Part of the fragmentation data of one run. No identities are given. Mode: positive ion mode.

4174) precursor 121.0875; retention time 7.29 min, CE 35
# tall (over 30%)
74.0792 121.0876

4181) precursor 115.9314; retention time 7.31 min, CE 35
# tall (over 30%)
70.0658

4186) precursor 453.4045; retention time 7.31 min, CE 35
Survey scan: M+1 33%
# tall (over 30%)
116.0709
# medium (10 to 30%)
70.0658

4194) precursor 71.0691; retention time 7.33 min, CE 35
# tall (over 30%)
55.0550 71.0691
# medium (10 to 30%)
68.0502
# short (up to 10%)
57.0581

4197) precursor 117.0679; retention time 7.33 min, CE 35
# tall (over 30%)
70.0658
# medium (10 to 30%)
71.0691

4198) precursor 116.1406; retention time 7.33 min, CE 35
# tall (over 30%)
70.0658

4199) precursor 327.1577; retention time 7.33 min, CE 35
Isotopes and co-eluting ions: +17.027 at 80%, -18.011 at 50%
# tall (over 30%)
212.0951
# short (up to 10%)
70.0658 86.0968 304.8741

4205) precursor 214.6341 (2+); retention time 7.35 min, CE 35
# tall (over 30%)
72.0814 175.1190 329.1926
# medium (10 to 30%)
70.0658 116.0709 127.0866 272.1719
# short (up to 10%)
55.0550 168.1133 330.1960

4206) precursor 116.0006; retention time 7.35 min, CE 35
# tall (over 30%)
70.0658

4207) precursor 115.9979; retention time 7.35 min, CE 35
# tall (over 30%)
70.0658

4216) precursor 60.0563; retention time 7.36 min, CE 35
# tall (over 30%)
60.0564
# medium (10 to 30%)
59.0611

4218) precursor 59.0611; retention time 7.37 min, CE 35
# tall (over 30%)
59.0611
# short (up to 10%)
56.1991

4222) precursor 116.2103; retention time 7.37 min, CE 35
# tall (over 30%)
70.0658

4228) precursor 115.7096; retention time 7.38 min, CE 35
# tall (over 30%)
70.0658

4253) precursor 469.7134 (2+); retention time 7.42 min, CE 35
# tall (over 30%)
70.0658 90.0554 116.0709 147.0764 159.0767 171.0765 438.1979
# medium (10 to 30%)
141.0658 187.0714 268.1291

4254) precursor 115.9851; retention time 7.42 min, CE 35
# tall (over 30%)
70.0658

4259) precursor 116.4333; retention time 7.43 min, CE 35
# tall (over 30%)
70.0658

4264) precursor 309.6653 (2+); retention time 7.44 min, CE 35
# tall (over 30%)
120.0810 177.1023 194.0846 244.1655 414.2346
# medium (10 to 30%)
70.0659 116.0710 207.6208 225.0871 301.1875

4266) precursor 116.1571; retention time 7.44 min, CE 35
# tall (over 30%)
70.0658

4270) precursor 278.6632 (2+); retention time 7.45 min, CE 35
# tall (over 30%)
72.0814 149.0234 329.1934
# medium (10 to 30%)
70.0658 101.0713 104.0533 175.1192 428.2614
# short (up to 10%)
129.0657 150.0584

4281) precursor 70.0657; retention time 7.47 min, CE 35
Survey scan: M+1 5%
# tall (over 30%)
70.0658
# short (up to 10%)
68.0502

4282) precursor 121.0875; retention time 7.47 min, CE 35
# tall (over 30%)
74.0792 121.0876

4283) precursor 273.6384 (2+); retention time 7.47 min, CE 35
# tall (over 30%)
56.0503 70.0659 84.0813 97.0290 104.0532 129.1022 130.0500 130.0863 238.0705 244.1655

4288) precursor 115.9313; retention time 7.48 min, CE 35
# tall (over 30%)
70.0658

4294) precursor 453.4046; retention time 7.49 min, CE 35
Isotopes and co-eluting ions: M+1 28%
# tall (over 30%)
116.0709
# medium (10 to 30%)
70.0658

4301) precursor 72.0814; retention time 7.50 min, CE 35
# tall (over 30%)
55.0550 57.0581 72.0814
# short (up to 10%)
53.0394 56.0502 64.3942 69.0535 69.8543 70.0660

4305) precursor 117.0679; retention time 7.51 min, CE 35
# tall (over 30%)
70.0658
# medium (10 to 30%)
71.0691

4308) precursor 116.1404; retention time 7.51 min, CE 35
# tall (over 30%)
70.0658

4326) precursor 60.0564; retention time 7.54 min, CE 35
# tall (over 30%)
60.0564
# short (up to 10%)
59.0612

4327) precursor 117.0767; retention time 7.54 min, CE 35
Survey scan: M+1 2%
# tall (over 30%)
70.0658
# medium (10 to 30%)
71.0692
# short (up to 10%)
117.0742

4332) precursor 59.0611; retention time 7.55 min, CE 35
# tall (over 30%)
59.0612
# short (up to 10%)
50.0813 56.2018

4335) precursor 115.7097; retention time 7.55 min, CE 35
# tall (over 30%)
70.0658

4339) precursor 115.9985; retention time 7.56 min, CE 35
# tall (over 30%)
70.0658

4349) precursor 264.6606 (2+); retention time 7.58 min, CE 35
# tall (over 30%)
70.0659 72.0815 129.1023 150.0585 372.2240
# medium (10 to 30%)
104.0532 133.0319 171.0763 244.1656 301.1869

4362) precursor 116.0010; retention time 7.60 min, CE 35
# tall (over 30%)
70.0658

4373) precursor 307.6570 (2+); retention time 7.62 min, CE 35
# tall (over 30%)
70.0658 127.0868 155.0815 329.1929 460.2333
# medium (10 to 30%)
175.1188 202.7039 255.1454 279.1470 304.8630

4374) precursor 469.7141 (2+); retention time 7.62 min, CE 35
# tall (over 30%)
70.0658 116.0708 147.0764 171.0765 268.1292 304.8710 438.1982
# medium (10 to 30%)
90.0554 155.0816 159.0764

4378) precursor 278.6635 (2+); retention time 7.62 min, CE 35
# tall (over 30%)
72.0815 101.0714 149.0234 329.1930 428.2615
# medium (10 to 30%)
70.0658 129.0660 175.1190 255.1456 272.1715

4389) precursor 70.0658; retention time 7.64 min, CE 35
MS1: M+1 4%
# tall (over 30%)
70.0658
# short (up to 10%)
68.0502

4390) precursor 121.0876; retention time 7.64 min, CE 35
# tall (over 30%)
74.0792 121.0876

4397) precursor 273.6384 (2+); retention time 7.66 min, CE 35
# tall (over 30%)
70.0659 84.0814 104.0531 116.0708 129.1025 130.0863 158.0923 175.1192 244.1655 304.8728

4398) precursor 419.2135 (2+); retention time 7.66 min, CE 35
# tall (over 30%)
70.0658 127.0868 129.1025 155.0817 187.1077
# medium (10 to 30%)
84.0813 86.0970 116.0710 147.1130 329.1930

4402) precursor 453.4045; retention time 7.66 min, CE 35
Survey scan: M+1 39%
# tall (over 30%)
116.0709
# medium (10 to 30%)
70.0658

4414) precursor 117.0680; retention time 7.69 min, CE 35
# tall (over 30%)
70.0658
# medium (10 to 30%)
71.0692

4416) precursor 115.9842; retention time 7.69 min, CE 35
# tall (over 30%)
70.0658

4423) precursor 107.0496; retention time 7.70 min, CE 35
# tall (over 30%)
107.0495
# short (up to 10%)
54.9287 58.0660 70.0084 95.0496

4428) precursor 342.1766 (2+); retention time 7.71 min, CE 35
# tall (over 30%)
70.0658 278.1478 329.1931
# medium (10 to 30%)
101.0713 127.0866 129.1023 155.0815 175.1191 278.6494 458.2355

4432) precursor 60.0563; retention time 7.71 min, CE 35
# tall (over 30%)
60.0563
# short (up to 10%)
59.0611

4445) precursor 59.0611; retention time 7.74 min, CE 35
# tall (over 30%)
59.0612
# short (up to 10%)
50.3562 52.3521 55.2672 55.5937

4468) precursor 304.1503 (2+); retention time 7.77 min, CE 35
# tall (over 30%)
72.0815 84.0813 86.0969 113.0601 127.0503 129.1024 132.1020 260.1967
# medium (10 to 30%)
145.0607 205.0818

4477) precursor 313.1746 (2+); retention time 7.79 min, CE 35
# tall (over 30%)
70.0658 192.0323 249.1452 329.1932 400.2299
# medium (10 to 30%)
84.0814 127.0868 155.0815 175.1191 313.1745

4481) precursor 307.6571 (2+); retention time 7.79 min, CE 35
# tall (over 30%)
70.0658 127.0867 155.0814 329.1932 460.2337
# medium (10 to 30%)
152.0567 175.1192 202.3037 255.1455 304.8787

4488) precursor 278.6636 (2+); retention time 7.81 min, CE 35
# tall (over 30%)
70.0658 72.0814 149.0234 329.1930
# medium (10 to 30%)
101.0714 175.1190 255.1446 428.2606
# short (up to 10%)
272.1714 312.1660

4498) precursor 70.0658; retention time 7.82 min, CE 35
# tall (over 30%)
70.0658
# short (up to 10%)
68.0502

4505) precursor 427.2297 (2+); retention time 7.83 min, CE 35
# tall (over 30%)
70.0658 86.0606 101.0713 143.0816 171.0765 363.2003 442.2402
# medium (10 to 30%)
255.1446 363.7023 425.2152

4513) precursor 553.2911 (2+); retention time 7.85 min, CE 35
# tall (over 30%)
101.0713 127.0868 129.1024 155.0815 229.1186 286.1402 382.7060 667.3506 764.4057 821.4273

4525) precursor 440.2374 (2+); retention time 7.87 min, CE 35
# tall (over 30%)
70.0658 104.0709 127.0868 155.0815 612.3100
# medium (10 to 30%)
86.0605 86.0969 183.1494 212.0944 555.2869

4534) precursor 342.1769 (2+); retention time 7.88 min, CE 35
# tall (over 30%)
70.0658 278.1478 329.1931
# medium (10 to 30%)
127.0868 129.1024 155.0815 175.1190 278.6495 440.2256 458.2355

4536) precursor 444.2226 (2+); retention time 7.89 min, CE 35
# tall (over 30%)
70.0659 86.0606 101.0714 129.1025 143.0815 171.0765 260.1241 442.2403
# medium (10 to 30%)
120.0810 380.1934

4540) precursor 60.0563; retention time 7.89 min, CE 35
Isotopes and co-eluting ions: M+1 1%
# tall (over 30%)
60.0564
# short (up to 10%)
59.0611 60.0827

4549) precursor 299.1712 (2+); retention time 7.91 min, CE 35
# tall (over 30%)
70.0658 84.0813 136.0617 209.1032 235.1420
# medium (10 to 30%)
110.0716 127.0867 129.0660 244.1656 301.1871

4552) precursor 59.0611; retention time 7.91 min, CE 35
# tall (over 30%)
59.0611
# short (up to 10%)
54.5715

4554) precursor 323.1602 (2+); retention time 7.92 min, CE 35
# tall (over 30%)
70.0658 75.0559 129.0660 158.0925 169.0609 175.1190 186.0872 255.1454 329.1930 460.2335

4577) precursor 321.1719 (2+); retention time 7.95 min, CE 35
# tall (over 30%)
70.0658 187.1079 249.1453 329.1926 400.2304
# medium (10 to 30%)
72.0814 83.0861 97.1016 109.1014 303.3043

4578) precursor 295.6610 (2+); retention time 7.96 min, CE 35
# tall (over 30%)
70.0659 72.0815 84.0815 129.1024 175.1192 204.1054 253.6398 268.6445 272.1716 329.1931

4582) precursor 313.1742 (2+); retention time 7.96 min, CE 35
# tall (over 30%)
70.0658 249.1451 329.1930 400.2302
# medium (10 to 30%)
127.0867 141.1022 175.1190 192.0325 249.6467 255.1450

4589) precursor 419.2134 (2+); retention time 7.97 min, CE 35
# tall (over 30%)
70.0658 127.0867 155.0815 286.1512
# medium (10 to 30%)
175.1190 226.1179 278.1483 287.1545 329.1923 555.2888

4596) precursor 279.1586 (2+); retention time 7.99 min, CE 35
# tall (over 30%)
149.0234
# medium (10 to 30%)
70.0658
# short (up to 10%)
57.0707 72.0815 101.0714 175.1187 221.0185 329.1936 428.2624

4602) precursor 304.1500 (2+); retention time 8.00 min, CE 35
# tall (over 30%)
72.0814 84.0813 113.0600 129.1024
# medium (10 to 30%)
70.0658 86.0969 130.0862 147.1129 173.1285 227.1023

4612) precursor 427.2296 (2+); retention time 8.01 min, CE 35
# tall (over 30%)
70.0658 86.0606 143.0816 171.0764 363.2007 442.2408
# medium (10 to 30%)
86.0970 101.0714 284.1604 363.7018

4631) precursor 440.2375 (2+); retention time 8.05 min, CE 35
# tall (over 30%)
70.0658 127.0867 155.0815 612.3095
# medium (10 to 30%)
86.0606 86.0969 143.0816 183.1492 555.2886 613.3126

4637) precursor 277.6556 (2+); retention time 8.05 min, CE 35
# tall (over 30%)
70.0658
# medium (10 to 30%)
72.0814 84.0813 110.0716 115.0869 175.1189 231.0792 329.1932 400.2307 457.2515

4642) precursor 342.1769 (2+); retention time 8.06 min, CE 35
# tall (over 30%)
70.0658 127.0869 278.1479 329.1933
# medium (10 to 30%)
129.1024 155.0815 175.1190 278.6497 440.2244 458.2351

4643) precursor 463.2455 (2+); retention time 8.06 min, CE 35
# tall (over 30%)
70.0658 129.1024 611.3271
# medium (10 to 30%)
86.0606 127.0868 147.0765 171.0764 223.0635 225.0430 299.0618

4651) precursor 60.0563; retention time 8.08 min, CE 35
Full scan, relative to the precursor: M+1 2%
# tall (over 30%)
60.0564
# medium (10 to 30%)
59.0611

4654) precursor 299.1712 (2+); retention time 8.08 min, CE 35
# tall (over 30%)
70.0658 127.0867 235.1421 244.1659 301.1869 372.2243
# medium (10 to 30%)
101.0714 129.0660 129.1025 469.2768

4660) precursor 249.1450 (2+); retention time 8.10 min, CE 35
# tall (over 30%)
70.0658 146.0271 400.2303
# medium (10 to 30%)
72.0815 141.1022 175.1192 255.1452 329.1935
# short (up to 10%)
73.0849 148.0605

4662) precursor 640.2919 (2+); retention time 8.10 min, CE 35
# tall (over 30%)
127.0867 155.0815 171.0764 268.1288 318.1297 415.1822 481.2776 585.2505
# medium (10 to 30%)
143.0815 226.1187

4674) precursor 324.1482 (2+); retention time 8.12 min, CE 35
# tall (over 30%)
70.0658 75.0558 110.0716 169.0611 179.0452 191.0450 209.0558 231.0980 307.0322 329.1935

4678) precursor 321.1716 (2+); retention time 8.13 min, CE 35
# tall (over 30%)
70.0658 249.1451 329.1930 400.2301
# medium (10 to 30%)
60.0451 117.0661 127.0867 141.1023 249.6465 255.1449

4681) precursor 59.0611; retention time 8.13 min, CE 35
# tall (over 30%)
59.0612
# short (up to 10%)
52.1878 52.7962 53.5523

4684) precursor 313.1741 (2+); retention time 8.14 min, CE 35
# tall (over 30%)
70.0658 249.1452 329.1932 400.2302
# medium (10 to 30%)
127.0867 141.1022 155.0816 192.0325 249.6465 255.1452

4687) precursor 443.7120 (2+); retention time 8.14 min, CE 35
# tall (over 30%)
70.0658 86.0606 101.0714 129.1023 143.0816 171.0764 299.1348 379.6840
# medium (10 to 30%)
329.1929 380.1867

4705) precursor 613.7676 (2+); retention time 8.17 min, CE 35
# tall (over 30%)
86.0606 127.0867 147.0765 155.0815 171.0763 412.1829
# medium (10 to 30%)
226.1188 300.1183 331.1609 394.1724

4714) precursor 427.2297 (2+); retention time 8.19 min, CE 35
# tall (over 30%)
70.0658 86.0606 143.0816 171.0764 363.2008 442.2407
# medium (10 to 30%)
86.0969 101.0713 255.1451 284.1607

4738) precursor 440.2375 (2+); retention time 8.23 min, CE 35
# tall (over 30%)
70.0658 127.0867 155.0815 612.3095
# medium (10 to 30%)
86.0970 143.0815 171.0764 183.1492 555.2881 613.3123

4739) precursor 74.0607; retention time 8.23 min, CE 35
# tall (over 30%)
56.0503 74.0607
# medium (10 to 30%)
57.0342 64.6621
# short (up to 10%)
62.1055 62.1647 64.7140 67.2897 68.5574 70.0356

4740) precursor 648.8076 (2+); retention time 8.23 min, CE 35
# tall (over 30%)
171.0764 318.1295 415.1821 585.2514
# medium (10 to 30%)
143.0817 268.1290 481.2766 509.2719 586.2557 695.3345

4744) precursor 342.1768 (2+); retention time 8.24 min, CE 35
# tall (over 30%)
70.0658 127.0868
# medium (10 to 30%)
110.0716 129.1024 155.0815 192.0323 277.6560 278.1480 329.1931 458.2359

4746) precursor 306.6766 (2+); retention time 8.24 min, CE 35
# tall (over 30%)
70.0659 72.0815 84.0814 110.0717 129.1024 156.0769 179.0453 203.4228 213.0985 304.8721

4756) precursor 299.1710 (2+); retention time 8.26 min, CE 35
# tall (over 30%)
70.0658 84.0813 235.1420 244.1651 301.1867 372.2236
# medium (10 to 30%)
110.0714 127.0866 136.0619 156.0770

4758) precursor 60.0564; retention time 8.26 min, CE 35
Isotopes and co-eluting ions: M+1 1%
# tall (over 30%)
60.0564
# medium (10 to 30%)
59.0611

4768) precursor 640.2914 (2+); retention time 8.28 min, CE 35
# tall (over 30%)
127.0869 155.0816 171.0765 226.1188 268.1292 318.1297 415.1823 585.2516
# medium (10 to 30%)
143.0816 481.2768

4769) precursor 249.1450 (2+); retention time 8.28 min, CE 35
# tall (over 30%)
70.0658 146.0271 400.2305
# medium (10 to 30%)
132.0115 141.1022 175.1191 255.1455 329.1930
# short (up to 10%)
110.0715 401.2334

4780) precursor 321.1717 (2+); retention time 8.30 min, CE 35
# tall (over 30%)
70.0658 249.1451 329.1931 400.2302
# medium (10 to 30%)
60.0452 117.0661 127.0867 141.1023 175.1191 255.1452

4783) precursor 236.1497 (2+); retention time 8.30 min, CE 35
# tall (over 30%)
70.0658 84.0814 129.1024 130.0501 218.1026
# medium (10 to 30%)
84.0450 98.0606 172.0430 181.1341 190.0533

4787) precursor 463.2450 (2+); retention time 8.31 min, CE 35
# tall (over 30%)
70.0658 244.1654 299.0620
# medium (10 to 30%)
84.0813 86.0606 129.1024 147.0764 159.1129 223.0636 611.3254

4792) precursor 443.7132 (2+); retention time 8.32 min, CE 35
# tall (over 30%)
86.0606 101.0714 143.0816 329.1930 379.6842 380.1857
# medium (10 to 30%)
70.0658 171.0764 299.1349 460.2333

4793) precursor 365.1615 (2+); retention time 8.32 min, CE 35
# tall (over 30%)
70.0658 72.0815 84.0450 110.0717 118.0865 183.1131 225.0984 304.8724 305.1607
# medium (10 to 30%)
193.1337

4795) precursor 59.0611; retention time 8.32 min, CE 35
# tall (over 30%)
59.0612
# short (up to 10%)
55.5379

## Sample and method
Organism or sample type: Bacteroides fragilis
Mass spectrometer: Thermo Q-Exactive HF
Method: HILIC-HRMS
Time: 24 h
Treatment: 13C-labelled inulin tracer
Strain: ATCC 25285
Material: microbial cells
Study: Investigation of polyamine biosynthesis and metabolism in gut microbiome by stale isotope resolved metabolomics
